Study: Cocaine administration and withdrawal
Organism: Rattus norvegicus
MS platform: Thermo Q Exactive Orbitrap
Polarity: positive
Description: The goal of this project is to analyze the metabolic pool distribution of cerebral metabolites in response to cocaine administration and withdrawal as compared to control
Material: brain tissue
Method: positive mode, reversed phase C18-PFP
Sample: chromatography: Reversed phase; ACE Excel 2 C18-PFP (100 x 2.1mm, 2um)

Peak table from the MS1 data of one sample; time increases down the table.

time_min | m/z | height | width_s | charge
2.91 | 868.8 | 4.9e4 | 2 | -
2.91 | 625.6 | 4.2e4 | 3 | -
2.91 | 882.2 | 4.1e4 | 4 | -
2.91 | 494.0 | 4.1e4 | 4 | -
2.91 | 573.4 | 4.0e4 | 4 | -
2.91 | 374.4 | 3.9e4 | 4 | -
2.91 | 892.0 | 1.4e5 | 2 | -
2.91 | 375.3 | 1.4e5 | 2 | 1
2.91 | 935.4 | 9.3e4 | 3 | -
2.91 | 831.6 | 7.6e4 | 6 | -
2.91 | 875.9 | 6.8e4 | 2 | -
2.91 | 301.3 | 4.4e4 | 4 | -
2.91 | 998.1 | 4.2e4 | 8 | -
2.91 | 590.9 | 4.0e4 | 4 | -
2.91 | 686.9 | 3.8e4 | 3 | -
2.91 | 857.5 | 3.0e4 | 3 | -
2.92 | 490.7 | 1.2e5 | 1 | -
2.92 | 936.0 | 1.1e5 | 2 | -
2.92 | 894.2 | 8.5e4 | 2 | 1
2.92 | 300.2 | 6.5e4 | 2 | -
2.92 | 489.9 | 6.5e4 | 1 | -
2.92 | 824.0 | 6.4e4 | 6 | 1
2.92 | 873.9 | 6.2e4 | 3 | -
2.92 | 864.4 | 5.8e4 | 4 | 1
2.92 | 666.2 | 5.0e4 | 4 | -
2.92 | 389.7 | 4.8e4 | 2 | -
2.92 | 966.0 | 4.7e4 | 2 | -
2.92 | 998.5 | 4.5e4 | 2 | -
2.92 | 713.6 | 4.3e4 | 4 | -
2.92 | 442.9 | 4.2e4 | 2 | -
2.92 | 925.2 | 4.0e4 | 2 | -
2.92 | 274.8 | 3.8e4 | 2 | -
2.92 | 563.5 | 3.6e4 | 4 | -
2.92 | 277.2 | 3.5e4 | 3 | -
2.92 | 700.4 | 3.5e4 | 2 | -
2.92 | 982.4 | 3.4e4 | 6 | -
2.92 | 602.5 | 3.1e4 | 3 | -
2.93 | 439.8 | 1.5e5 | 1 | -
2.93 | 855.8 | 1.4e5 | 4 | -
2.93 | 197.2 | 1.3e5 | 2 | -
2.93 | 440.9 | 1.3e5 | 2 | -
2.93 | 855.1 | 8.1e4 | 5 | -
2.93 | 807.5 | 7.2e4 | 4 | -
2.93 | 858.6 | 6.3e4 | 5 | -
2.93 | 853.1 | 5.8e4 | 4 | -
2.93 | 919.2 | 5.8e4 | 5 | -
2.93 | 809.4 | 5.6e4 | 2 | -
2.93 | 945.8 | 5.2e4 | 5 | -
2.93 | 596.5 | 4.6e4 | 4 | -
2.93 | 953.2 | 4.5e4 | 4 | -
2.93 | 926.0 | 4.0e4 | 2 | -
2.93 | 808.2 | 3.6e4 | 4 | -
2.93 | 940.1 | 3.4e4 | 6 | 1
2.93 | 932.7 | 3.2e4 | 2 | -
2.93 | 561.2 | 3.1e4 | 4 | -
2.93 | 955.7 | 3.0e4 | 2 | 1
2.93 | 900.9 | 1.2e5 | 4 | 1
2.93 | 96.0 | 1.0e5 | 2 | -
2.93 | 726.9 | 1.0e5 | 4 | -
2.93 | 198.1 | 9.4e4 | 7 | -
2.93 | 827.7 | 7.6e4 | 3 | -
2.93 | 687.5 | 7.2e4 | 6 | -
2.93 | 453.9 | 4.6e4 | 3 | -
2.93 | 872.1 | 3.5e4 | 3 | -
2.94 | 704.1 | 9.1e4 | 4 | -
2.94 | 648.1 | 8.9e4 | 4 | -
2.94 | 663.5 | 7.3e4 | 2 | -
2.94 | 907.7 | 6.8e4 | 2 | -
2.94 | 142.2 | 6.7e4 | 2 | -
2.94 | 875.5 | 6.0e4 | 2 | -
2.94 | 671.3 | 5.5e4 | 3 | 1
2.94 | 957.9 | 5.2e4 | 4 | 1
2.94 | 785.6 | 5.2e4 | 3 | -
2.94 | 698.3 | 5.1e4 | 5 | -
2.94 | 997.5 | 4.6e4 | 2 | -
2.94 | 665.7 | 4.5e4 | 3 | -
2.94 | 307.4 | 4.4e4 | 3 | 1
2.94 | 867.5 | 4.4e4 | 4 | -
2.94 | 789.9 | 4.3e4 | 3 | -
2.94 | 737.4 | 4.0e4 | 1 | -
2.94 | 909.4 | 3.7e4 | 2 | -
2.94 | 839.6 | 3.6e4 | 6 | -
2.94 | 943.7 | 3.5e4 | 6 | 1
2.94 | 784.8 | 3.3e4 | 5 | -
2.94 | 933.3 | 3.1e4 | 7 | -
2.95 | 882.8 | 1.4e5 | 4 | 1
2.95 | 249.8 | 8.8e4 | 3 | -
2.95 | 233.1 | 7.7e4 | 2 | -
2.95 | 874.9 | 6.4e4 | 4 | -
2.95 | 716.3 | 6.2e4 | 3 | -
2.95 | 727.6 | 6.1e4 | 5 | -
2.95 | 772.3 | 6.1e4 | 2 | 1
2.95 | 833.5 | 5.8e4 | 5 | -
2.95 | 924.4 | 5.4e4 | 2 | -
2.95 | 695.4 | 5.2e4 | 2 | -
2.95 | 898.5 | 5.1e4 | 3 | -
2.95 | 931.6 | 5.0e4 | 2 | -
2.95 | 659.2 | 5.0e4 | 5 | 1
2.95 | 761.0 | 4.3e4 | 6 | -
2.95 | 733.0 | 4.3e4 | 3 | -
2.95 | 709.5 | 3.9e4 | 4 | -
2.95 | 929.2 | 3.2e4 | 6 | -
2.95 | 648.6 | 1.3e5 | 2 | 1
2.95 | 705.4 | 1.3e5 | 2 | -
2.95 | 752.6 | 1.1e5 | 2 | -
2.95 | 614.2 | 1.1e5 | 4 | -
2.95 | 719.2 | 7.3e4 | 2 | -
2.95 | 712.8 | 6.4e4 | 5 | 1
2.95 | 707.1 | 6.4e4 | 2 | -
2.95 | 819.6 | 6.0e4 | 2 | -
2.95 | 887.2 | 6.0e4 | 5 | 1
2.95 | 956.5 | 5.5e4 | 2 | -
2.95 | 761.9 | 5.4e4 | 6 | -
2.95 | 491.3 | 5.1e4 | 3 | -
2.95 | 586.8 | 5.1e4 | 3 | -
2.95 | 731.2 | 4.7e4 | 2 | -
2.95 | 984.8 | 4.6e4 | 4 | -
2.95 | 953.9 | 4.6e4 | 6 | -
2.95 | 966.3 | 4.5e4 | 5 | -
2.95 | 923.7 | 4.1e4 | 3 | -
2.95 | 715.2 | 4.1e4 | 3 | -
2.95 | 736.3 | 4.0e4 | 4 | -
2.95 | 881.6 | 3.6e4 | 3 | -
2.95 | 779.4 | 3.4e4 | 5 | -
2.95 | 891.1 | 3.3e4 | 4 | -
2.96 | 890.6 | 1.0e5 | 3 | -
2.96 | 588.0 | 1.0e5 | 3 | 1
2.96 | 933.9 | 9.9e4 | 4 | 1
2.96 | 704.4 | 9.7e4 | 4 | -
2.96 | 846.1 | 9.5e4 | 2 | -
2.96 | 879.5 | 9.1e4 | 3 | 1
2.96 | 893.3 | 8.5e4 | 2 | -
2.96 | 601.2 | 7.8e4 | 2 | -
2.96 | 529.5 | 7.8e4 | 4 | -
2.96 | 744.9 | 7.1e4 | 4 | -
2.96 | 750.3 | 6.9e4 | 4 | -
2.96 | 746.0 | 6.3e4 | 3 | 1
2.96 | 714.7 | 5.5e4 | 4 | -
2.96 | 938.7 | 5.3e4 | 3 | -
2.96 | 836.5 | 5.0e4 | 5 | -
2.96 | 715.8 | 4.8e4 | 4 | -
2.96 | 656.0 | 4.7e4 | 2 | -
2.96 | 738.7 | 4.7e4 | 4 | -
2.96 | 923.3 | 4.5e4 | 4 | -
2.96 | 144.3 | 4.1e4 | 23 | -
2.96 | 983.3 | 3.9e4 | 4 | -
2.96 | 647.6 | 3.8e4 | 6 | -
2.96 | 951.7 | 3.6e4 | 4 | -
2.96 | 706.6 | 1.0e5 | 4 | -
2.96 | 806.5 | 7.0e4 | 2 | -
2.96 | 941.8 | 6.9e4 | 2 | 1
2.96 | 805.9 | 6.0e4 | 3 | -
2.96 | 955.0 | 5.3e4 | 4 | -
2.96 | 562.8 | 5.2e4 | 2 | -
2.96 | 908.8 | 5.0e4 | 2 | -
2.96 | 763.1 | 5.0e4 | 4 | -
2.96 | 745.4 | 4.6e4 | 4 | -
2.96 | 916.9 | 4.4e4 | 6 | -
2.96 | 936.6 | 4.4e4 | 9 | -
2.96 | 603.2 | 4.3e4 | 1 | -
2.96 | 915.5 | 4.2e4 | 4 | -
2.96 | 948.8 | 4.1e4 | 9 | -
2.96 | 644.8 | 3.9e4 | 8 | -
2.96 | 672.0 | 3.7e4 | 6 | -
2.97 | 734.5 | 1.5e5 | 4 | 1
2.97 | 816.7 | 1.3e5 | 4 | -
2.97 | 651.4 | 1.1e5 | 2 | 1
2.97 | 811.9 | 8.9e4 | 5 | -
2.97 | 605.4 | 8.1e4 | 3 | -
2.97 | 597.1 | 8.0e4 | 3 | -
2.97 | 615.3 | 7.7e4 | 5 | -
2.97 | 851.8 | 7.5e4 | 4 | -
2.97 | 845.4 | 7.0e4 | 6 | -
2.97 | 654.0 | 6.0e4 | 3 | -
2.97 | 341.4 | 5.9e4 | 3 | 1
2.97 | 684.9 | 5.5e4 | 6 | -
2.97 | 666.7 | 4.9e4 | 2 | -
2.97 | 629.7 | 4.9e4 | 2 | -
2.97 | 869.1 | 4.6e4 | 3 | -
2.97 | 564.2 | 4.0e4 | 5 | -
2.97 | 623.3 | 3.9e4 | 5 | -
2.97 | 697.4 | 3.6e4 | 3 | -
2.97 | 782.9 | 3.2e4 | 5 | -
2.97 | 579.0 | 3.0e4 | 2 | -
2.98 | 850.4 | 1.0e5 | 3 | -
2.98 | 800.5 | 1.0e5 | 5 | -
2.98 | 814.4 | 7.3e4 | 6 | -
2.98 | 640.7 | 6.8e4 | 4 | -
2.98 | 741.8 | 5.5e4 | 4 | -
2.98 | 653.6 | 5.1e4 | 4 | -
2.98 | 832.5 | 4.8e4 | 5 | -
2.98 | 886.3 | 4.6e4 | 2 | -
2.98 | 694.1 | 4.3e4 | 8 | -
2.98 | 970.8 | 4.0e4 | 6 | -
2.98 | 872.8 | 3.9e4 | 4 | -
2.98 | 262.2 | 3.7e4 | 3 | -
2.98 | 892.4 | 3.5e4 | 6 | -
2.98 | 674.9 | 3.3e4 | 3 | -
2.99 | 579.9 | 8.1e4 | 2 | -
2.99 | 767.1 | 6.2e4 | 6 | -
2.99 | 659.6 | 5.7e4 | 7 | -
2.99 | 861.5 | 4.8e4 | 3 | -
2.99 | 743.3 | 3.9e4 | 5 | -
2.99 | 260.0 | 3.5e4 | 2 | -
2.99 | 872.2 | 3.5e4 | 7 | -
2.99 | 243.2 | 3.4e4 | 3 | -
2.99 | 682.3 | 1.3e5 | 4 | -
2.99 | 843.8 | 1.1e5 | 2 | -
2.99 | 254.0 | 8.9e4 | 3 | 1
2.99 | 632.6 | 8.7e4 | 3 | -
2.99 | 861.1 | 7.0e4 | 3 | -
2.99 | 688.8 | 5.8e4 | 8 | -
2.99 | 927.7 | 5.0e4 | 4 | 1
2.99 | 572.3 | 4.4e4 | 2 | -
2.99 | 582.1 | 3.4e4 | 4 | -
2.99 | 685.9 | 3.3e4 | 4 | -
2.99 | 873.4 | 3.2e4 | 3 | -
2.99 | 717.9 | 3.1e4 | 3 | -
3.00 | 600.8 | 1.2e5 | 3 | -
3.00 | 917.3 | 9.3e4 | 4 | -
3.00 | 722.3 | 8.6e4 | 2 | -
3.00 | 583.9 | 7.2e4 | 4 | -
3.00 | 806.9 | 7.1e4 | 2 | -
3.00 | 729.9 | 6.2e4 | 5 | -
3.00 | 695.8 | 5.9e4 | 6 | -
3.00 | 624.6 | 5.4e4 | 3 | -
3.00 | 816.2 | 5.2e4 | 7 | -
3.00 | 611.4 | 5.2e4 | 6 | -
3.00 | 606.9 | 4.9e4 | 2 | -
3.00 | 598.5 | 4.9e4 | 6 | -
3.00 | 716.6 | 4.5e4 | 3 | -
3.00 | 726.2 | 4.3e4 | 4 | -
3.00 | 634.5 | 4.3e4 | 4 | -
3.00 | 874.4 | 3.9e4 | 2 | -
3.00 | 469.1 | 3.6e4 | 2 | -
3.00 | 864.6 | 3.5e4 | 6 | -
3.00 | 989.5 | 3.5e4 | 3 | -
3.00 | 740.9 | 3.4e4 | 7 | -
3.00 | 835.0 | 3.4e4 | 6 | -
3.00 | 720.5 | 3.2e4 | 5 | -
3.01 | 531.8 | 1.2e5 | 2 | -
3.01 | 696.7 | 5.6e4 | 5 | -
3.01 | 543.4 | 8.0e4 | 5 | -
3.01 | 841.4 | 7.6e4 | 3 | 1
3.01 | 597.6 | 7.0e4 | 4 | -
3.01 | 826.1 | 3.9e4 | 5 | -
3.01 | 248.3 | 3.9e4 | 3 | -
3.01 | 926.1 | 3.6e4 | 4 | -
3.01 | 630.9 | 3.4e4 | 5 | -
3.02 | 801.4 | 1.2e5 | 2 | -
3.02 | 583.4 | 1.0e5 | 2 | -
3.02 | 711.4 | 1.0e5 | 4 | -
3.02 | 784.4 | 1.0e5 | 3 | -
3.02 | 216.1 | 8.7e4 | 2 | -
3.02 | 602.0 | 8.0e4 | 5 | -
3.02 | 664.6 | 7.1e4 | 2 | -
3.02 | 913.3 | 5.8e4 | 8 | -
3.02 | 127.2 | 5.2e4 | 26 | -
3.02 | 796.2 | 4.8e4 | 8 | -
3.02 | 559.5 | 4.6e4 | 2 | -
3.02 | 280.3 | 4.5e4 | 2 | -
3.02 | 866.0 | 4.1e4 | 2 | -
3.02 | 947.6 | 4.1e4 | 4 | -
3.02 | 273.3 | 4.0e4 | 2 | -
3.02 | 225.2 | 3.7e4 | 4 | -
3.02 | 751.3 | 3.6e4 | 6 | -
3.02 | 875.0 | 3.6e4 | 6 | -
3.02 | 971.7 | 1.4e5 | 3 | -
3.02 | 811.6 | 9.2e4 | 2 | -
3.02 | 678.6 | 7.7e4 | 2 | -
3.02 | 346.3 | 7.0e4 | 2 | -
3.02 | 806.6 | 6.8e4 | 3 | 1
3.02 | 740.0 | 6.6e4 | 7 | -
3.02 | 91.2 | 6.2e4 | 45 | -
3.02 | 569.3 | 5.2e4 | 4 | -
3.02 | 347.3 | 5.2e4 | 2 | -
3.02 | 711.9 | 5.1e4 | 3 | -
3.02 | 627.8 | 4.6e4 | 4 | -
3.02 | 212.3 | 4.4e4 | 6 | -
3.02 | 685.4 | 4.3e4 | 7 | -
3.02 | 633.9 | 4.2e4 | 2 | -
3.02 | 985.9 | 4.2e4 | 2 | -
3.02 | 607.3 | 4.0e4 | 2 | -
3.02 | 720.9 | 3.7e4 | 2 | -
3.02 | 984.7 | 3.5e4 | 5 | -
3.02 | 637.8 | 3.4e4 | 2 | -
3.02 | 303.4 | 3.1e4 | 3 | -
3.02 | 821.7 | 3.0e4 | 3 | -
3.03 | 765.9 | 1.2e5 | 2 | -
3.03 | 211.2 | 8.5e4 | 4 | -
3.03 | 692.5 | 7.3e4 | 3 | -
3.03 | 603.0 | 5.7e4 | 2 | -
3.03 | 718.6 | 5.4e4 | 8 | -
3.03 | 762.8 | 4.8e4 | 4 | -
3.03 | 608.5 | 4.6e4 | 3 | -
3.03 | 847.3 | 4.6e4 | 5 | -
3.03 | 209.2 | 4.5e4 | 12 | -
3.03 | 809.6 | 4.0e4 | 5 | -
3.03 | 704.4 | 3.9e4 | 4 | -
3.03 | 899.0 | 3.0e4 | 6 | -
3.04 | 803.0 | 5.6e4 | 6 | -
3.04 | 358.3 | 4.9e4 | 1 | -
3.04 | 778.9 | 4.3e4 | 2 | -
3.04 | 585.3 | 4.0e4 | 2 | -
3.04 | 210.1 | 3.9e4 | 9 | -
3.04 | 657.4 | 3.7e4 | 2 | -
3.04 | 703.4 | 3.5e4 | 2 | -
3.04 | 651.9 | 3.4e4 | 3 | -
3.04 | 974.1 | 3.4e4 | 4 | 1
3.05 | 680.9 | 6.0e4 | 4 | 1
3.05 | 755.9 | 5.1e4 | 3 | 1
3.05 | 922.9 | 4.8e4 | 4 | -
3.05 | 615.0 | 4.6e4 | 2 | -
3.05 | 733.1 | 3.7e4 | 3 | -
3.05 | 697.7 | 3.2e4 | 3 | -
3.05 | 897.4 | 1.4e5 | 3 | -
3.05 | 964.4 | 6.5e4 | 2 | 1
3.05 | 775.8 | 4.9e4 | 7 | -
3.05 | 550.4 | 4.6e4 | 2 | -
3.05 | 783.2 | 4.5e4 | 3 | -
3.05 | 704.9 | 4.4e4 | 6 | -
3.05 | 970.4 | 4.3e4 | 3 | -
3.05 | 713.9 | 4.2e4 | 2 | 1
3.05 | 654.7 | 3.9e4 | 4 | -
3.05 | 322.2 | 3.8e4 | 2 | -
3.05 | 656.9 | 3.5e4 | 2 | -
3.05 | 998.4 | 3.4e4 | 6 | -
3.06 | 765.4 | 9.8e4 | 4 | -
3.06 | 777.9 | 7.5e4 | 8 | -
3.06 | 592.4 | 6.1e4 | 4 | -
3.06 | 332.3 | 5.7e4 | 2 | -
3.06 | 666.5 | 5.5e4 | 2 | -
3.06 | 805.8 | 4.4e4 | 3 | -
3.06 | 791.3 | 4.3e4 | 3 | -
3.06 | 988.9 | 4.2e4 | 9 | -
3.06 | 852.1 | 4.0e4 | 3 | -
3.06 | 797.4 | 3.9e4 | 5 | -
3.06 | 822.0 | 3.8e4 | 4 | -
3.06 | 978.1 | 3.5e4 | 3 | -
3.06 | 982.5 | 3.3e4 | 3 | -
3.06 | 579.8 | 3.3e4 | 7 | -
3.06 | 869.6 | 3.1e4 | 4 | -
3.07 | 707.8 | 8.7e4 | 3 | -
3.07 | 779.8 | 7.5e4 | 3 | 1
3.07 | 719.4 | 7.3e4 | 3 | -
3.07 | 972.2 | 7.2e4 | 3 | -
3.07 | 649.5 | 4.4e4 | 2 | -
3.07 | 999.7 | 3.6e4 | 5 | -
3.07 | 946.1 | 3.5e4 | 2 | -
3.07 | 844.9 | 3.0e4 | 2 | -
3.07 | 854.7 | 1.2e5 | 3 | -
3.07 | 783.8 | 5.8e4 | 2 | -
3.07 | 966.4 | 5.8e4 | 2 | -
3.07 | 566.5 | 4.8e4 | 4 | -
3.07 | 788.0 | 4.6e4 | 3 | -
3.07 | 667.3 | 4.3e4 | 4 | -
3.07 | 738.5 | 3.9e4 | 5 | -
3.07 | 459.3 | 3.8e4 | 2 | -
3.07 | 481.4 | 3.7e4 | 2 | -
3.07 | 820.6 | 3.5e4 | 4 | -
3.07 | 764.1 | 3.2e4 | 2 | -
3.07 | 832.6 | 3.2e4 | 3 | -
3.08 | 591.7 | 1.4e5 | 3 | -
3.08 | 720.0 | 1.0e5 | 4 | -
3.08 | 578.6 | 8.7e4 | 3 | -
3.08 | 803.6 | 5.8e4 | 4 | -
3.08 | 867.4 | 5.4e4 | 4 | -
3.08 | 960.8 | 4.2e4 | 5 | -
3.08 | 875.5 | 3.8e4 | 4 | -
3.08 | 672.8 | 3.6e4 | 4 | -
3.08 | 540.5 | 3.5e4 | 2 | -
3.09 | 279.3 | 1.4e5 | 2 | 1
3.09 | 788.6 | 1.3e5 | 4 | -
3.09 | 749.3 | 5.3e4 | 7 | -
3.09 | 473.6 | 5.2e4 | 2 | -
3.09 | 590.6 | 5.1e4 | 2 | -
3.09 | 837.2 | 4.2e4 | 10 | 1
3.09 | 886.1 | 4.1e4 | 2 | -
3.09 | 579.2 | 3.7e4 | 4 | -
3.09 | 867.1 | 3.7e4 | 4 | -
3.09 | 848.2 | 3.5e4 | 2 | -
3.09 | 843.4 | 3.5e4 | 5 | -
3.09 | 595.7 | 3.3e4 | 3 | -
3.09 | 275.2 | 3.1e4 | 2 | -
3.09 | 795.2 | 8.3e4 | 4 | -
3.09 | 804.0 | 6.4e4 | 4 | -
3.09 | 730.8 | 5.4e4 | 6 | -
3.09 | 790.5 | 5.2e4 | 4 | -
3.09 | 817.5 | 5.2e4 | 2 | 1
3.09 | 619.6 | 5.0e4 | 6 | -
3.09 | 637.1 | 4.8e4 | 4 | -
3.09 | 675.2 | 4.8e4 | 2 | -
3.10 | 774.4 | 1.1e5 | 6 | 1
3.10 | 585.5 | 1.0e5 | 2 | -
3.10 | 776.6 | 8.8e4 | 4 | -
3.10 | 931.4 | 7.2e4 | 8 | 1
3.10 | 746.2 | 6.9e4 | 2 | 1
3.10 | 613.8 | 6.0e4 | 2 | -
3.10 | 796.6 | 5.0e4 | 5 | -
3.10 | 600.5 | 4.7e4 | 4 | -
